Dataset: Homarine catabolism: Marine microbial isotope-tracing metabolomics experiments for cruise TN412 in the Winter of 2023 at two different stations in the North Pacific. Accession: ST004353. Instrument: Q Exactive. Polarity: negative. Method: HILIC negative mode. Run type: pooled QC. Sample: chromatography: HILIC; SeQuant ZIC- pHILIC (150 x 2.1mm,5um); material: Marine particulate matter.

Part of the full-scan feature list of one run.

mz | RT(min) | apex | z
93.045 | 1.15 | 4.5e4 | -
94.040 | 1.16 | 5.9e4 | -
188.094 | 1.16 | 5.3e4 | -
138.030 | 1.16 | 4.7e4 | -
117.045 | 1.16 | 4.7e4 | -
68.013 | 1.18 | 4.7e5 | -
84.044 | 1.18 | 7.7e4 | -
95.060 | 1.18 | 5.6e4 | -
176.082 | 1.21 | 4.7e4 | -
165.040 | 1.22 | 5.5e4 | -
61.004 | 1.22 | 5.1e4 | -
101.988 | 1.22 | 4.4e4 | -
61.027 | 1.24 | 9.1e4 | -
109.941 | 1.24 | 5.8e4 | -
61.001 | 1.25 | 3.0e5 | -
215.010 | 1.25 | 6.5e4 | -
135.067 | 1.27 | 1.1e5 | -
87.008 | 1.27 | 4.7e4 | -
136.051 | 1.28 | 3.5e5 | -
67.029 | 1.28 | 1.6e5 | -
214.081 | 1.28 | 1.5e5 | -
94.004 | 1.28 | 7.9e4 | -
94.040 | 1.28 | 7.5e4 | -
164.082 | 1.28 | 7.3e4 | -
84.027 | 1.28 | 5.6e4 | -
93.045 | 1.28 | 5.4e4 | -
96.056 | 1.30 | 2.1e5 | -
201.078 | 1.30 | 6.6e4 | -
337.906 | 1.30 | 5.4e4 | -
127.050 | 1.31 | 7.1e4 | -
150.030 | 1.31 | 5.7e4 | -
298.943 | 1.33 | 3.9e5 | -
365.061 | 1.33 | 5.5e4 | -
351.045 | 1.34 | 1.9e5 | -
825.729 | 1.34 | 4.6e4 | -
211.074 | 1.34 | 4.6e4 | -
143.035 | 1.34 | 4.5e4 | -
315.064 | 1.36 | 1.0e5 | -
121.059 | 1.37 | 4.5e4 | -
134.035 | 1.39 | 2.5e5 | -
169.051 | 1.39 | 7.7e4 | -
122.071 | 1.39 | 7.6e4 | -
301.048 | 1.40 | 1.9e5 | -
317.212 | 1.40 | 1.3e5 | -
287.033 | 1.40 | 1.0e5 | -
249.186 | 1.40 | 7.6e4 | -
239.129 | 1.40 | 6.0e4 | -
168.049 | 1.40 | 5.6e4 | -
98.035 | 1.40 | 4.7e4 | -
223.170 | 1.42 | 6.4e4 | -
231.139 | 1.42 | 4.7e4 | -
387.170 | 1.43 | 8.1e4 | -
227.202 | 1.43 | 7.4e4 | -
273.186 | 1.43 | 6.0e4 | -
313.181 | 1.43 | 6.0e4 | -
601.805 | 1.43 | 5.6e4 | -
417.976 | 1.43 | 5.4e4 | -
325.202 | 1.43 | 4.5e4 | -
237.036 | 1.45 | 1.6e5 | -
225.186 | 1.45 | 1.2e5 | -
61.036 | 1.45 | 9.2e4 | -
236.096 | 1.45 | 7.1e4 | -
329.176 | 1.45 | 6.5e4 | -
293.212 | 1.45 | 5.4e4 | -
309.171 | 1.46 | 1.4e5 | -
261.150 | 1.46 | 1.3e5 | -
221.155 | 1.46 | 5.8e4 | -
215.010 | 1.46 | 5.2e4 | -
199.170 | 1.48 | 4.5e5 | 1
293.176 | 1.48 | 4.2e5 | 1
289.181 | 1.48 | 1.7e5 | -
323.223 | 1.48 | 9.8e4 | -
307.192 | 1.48 | 9.4e4 | -
359.223 | 1.48 | 6.6e4 | -
95.979 | 1.48 | 5.6e4 | -
267.197 | 1.49 | 2.1e5 | -
331.192 | 1.49 | 1.9e5 | -
291.197 | 1.49 | 1.5e5 | -
114.935 | 1.49 | 9.4e4 | -
272.019 | 1.49 | 7.6e4 | -
315.197 | 1.49 | 7.2e4 | -
401.088 | 1.49 | 5.1e4 | -
184.007 | 1.49 | 4.9e4 | -
205.123 | 1.49 | 4.9e4 | -
333.208 | 1.51 | 3.9e5 | 1
269.212 | 1.51 | 1.5e5 | -
61.003 | 1.51 | 1.1e5 | -
203.013 | 1.51 | 6.5e4 | -
337.239 | 1.51 | 6.4e4 | -
335.224 | 1.51 | 6.1e4 | -
212.018 | 1.51 | 5.8e4 | -
283.638 | 1.51 | 4.8e4 | -
265.181 | 1.52 | 1.5e5 | -
285.207 | 1.52 | 6.0e4 | -
263.166 | 1.54 | 2.2e5 | 1
305.176 | 1.54 | 7.1e4 | -
283.192 | 1.54 | 6.7e4 | -
345.171 | 1.54 | 4.8e4 | -
212.876 | 1.54 | 4.5e4 | -
162.982 | 1.55 | 2.8e5 | -
118.991 | 1.55 | 1.8e5 | -
214.081 | 1.55 | 1.8e5 | -
185.154 | 1.55 | 1.3e5 | -
347.187 | 1.55 | 1.1e5 | -
212.133 | 1.55 | 5.0e4 | -
329.128 | 1.57 | 8.1e4 | -
122.035 | 1.58 | 3.7e5 | -
97.040 | 1.58 | 2.3e5 | -
349.202 | 1.58 | 1.6e5 | 1
140.046 | 1.58 | 8.5e4 | -
123.019 | 1.58 | 6.7e4 | -
137.071 | 1.58 | 6.2e4 | -
87.008 | 1.58 | 5.0e4 | -
95.024 | 1.60 | 3.3e5 | -
121.040 | 1.60 | 1.7e5 | -
277.145 | 1.60 | 7.0e4 | -
85.040 | 1.60 | 6.0e4 | -
281.176 | 1.60 | 5.9e4 | -
112.051 | 1.60 | 5.6e4 | -
150.030 | 1.60 | 5.2e4 | -
184.007 | 1.60 | 5.1e4 | -
243.100 | 1.60 | 4.9e4 | -
225.113 | 1.62 | 6.9e4 | -
187.134 | 1.62 | 5.0e4 | -
173.118 | 1.63 | 1.3e5 | -
194.043 | 1.63 | 1.1e5 | -
155.035 | 1.63 | 5.9e4 | -
187.073 | 1.63 | 5.9e4 | -
363.182 | 1.63 | 5.8e4 | -
132.039 | 1.63 | 4.6e4 | -
165.091 | 1.65 | 2.3e5 | -
279.160 | 1.65 | 1.2e5 | -
309.207 | 1.65 | 8.0e4 | -
168.049 | 1.65 | 5.5e4 | -
72.992 | 1.66 | 5.5e4 | -
211.134 | 1.68 | 6.8e4 | -
177.092 | 1.70 | 2.4e5 | -
89.042 | 1.70 | 1.3e5 | -
199.134 | 1.70 | 8.3e4 | -
83.043 | 1.70 | 5.0e4 | -
159.083 | 1.71 | 1.1e5 | -
199.098 | 1.71 | 6.8e4 | -
100.003 | 1.71 | 4.8e4 | -
351.218 | 1.73 | 1.1e5 | -
61.004 | 1.73 | 7.1e4 | -
163.076 | 1.73 | 5.1e4 | -
417.976 | 1.74 | 5.4e4 | -
319.140 | 1.76 | 3.0e5 | 1
92.049 | 1.76 | 1.2e5 | -
159.102 | 1.76 | 9.5e4 | -
211.912 | 1.76 | 6.1e4 | -
159.031 | 1.76 | 4.4e4 | -
61.017 | 1.77 | 2.9e5 | -
179.034 | 1.79 | 8.5e4 | -
151.039 | 1.79 | 7.9e4 | -
277.156 | 1.79 | 5.4e4 | -
187.133 | 1.79 | 4.8e4 | -
115.039 | 1.79 | 4.7e4 | -
654.788 | 1.80 | 6.5e4 | -
71.013 | 1.80 | 5.5e4 | -
214.968 | 1.82 | 1.6e5 | -
107.049 | 1.82 | 5.4e4 | -
123.970 | 1.82 | 4.7e4 | -
250.036 | 1.82 | 4.5e4 | -
185.118 | 1.83 | 6.8e4 | -
139.076 | 1.85 | 7.3e4 | -
135.970 | 1.85 | 5.0e4 | -
159.007 | 1.87 | 6.7e4 | -
197.082 | 1.88 | 1.2e5 | -
165.019 | 1.88 | 6.9e4 | -
243.171 | 1.90 | 9.4e4 | -
183.102 | 1.90 | 4.9e4 | -
93.033 | 1.91 | 4.2e5 | -
216.089 | 1.91 | 1.5e5 | -
201.149 | 1.91 | 7.1e4 | -
255.100 | 1.91 | 6.6e4 | -
129.091 | 1.93 | 3.8e5 | -
242.176 | 1.93 | 2.0e5 | -
108.039 | 1.93 | 1.3e5 | -
312.012 | 1.93 | 1.1e5 | -
152.082 | 1.93 | 8.1e4 | -
66.017 | 1.93 | 7.5e4 | -
176.094 | 1.93 | 7.2e4 | -
123.030 | 1.93 | 4.6e4 | -
215.010 | 1.94 | 5.1e4 | -
329.124 | 1.96 | 6.7e4 | -
141.066 | 1.96 | 5.5e4 | -
122.035 | 1.97 | 4.9e5 | -
95.024 | 1.97 | 4.6e5 | -
96.056 | 1.97 | 4.5e5 | -
186.078 | 1.97 | 4.5e5 | -
65.997 | 1.97 | 4.4e5 | -
138.066 | 1.97 | 3.6e5 | -
97.040 | 1.97 | 3.3e5 | -
108.056 | 1.97 | 3.2e5 | -
172.062 | 1.97 | 3.1e5 | -
177.078 | 1.97 | 3.0e5 | -
121.040 | 1.97 | 2.9e5 | -
99.019 | 1.97 | 2.8e5 | -
69.008 | 1.97 | 2.7e5 | -
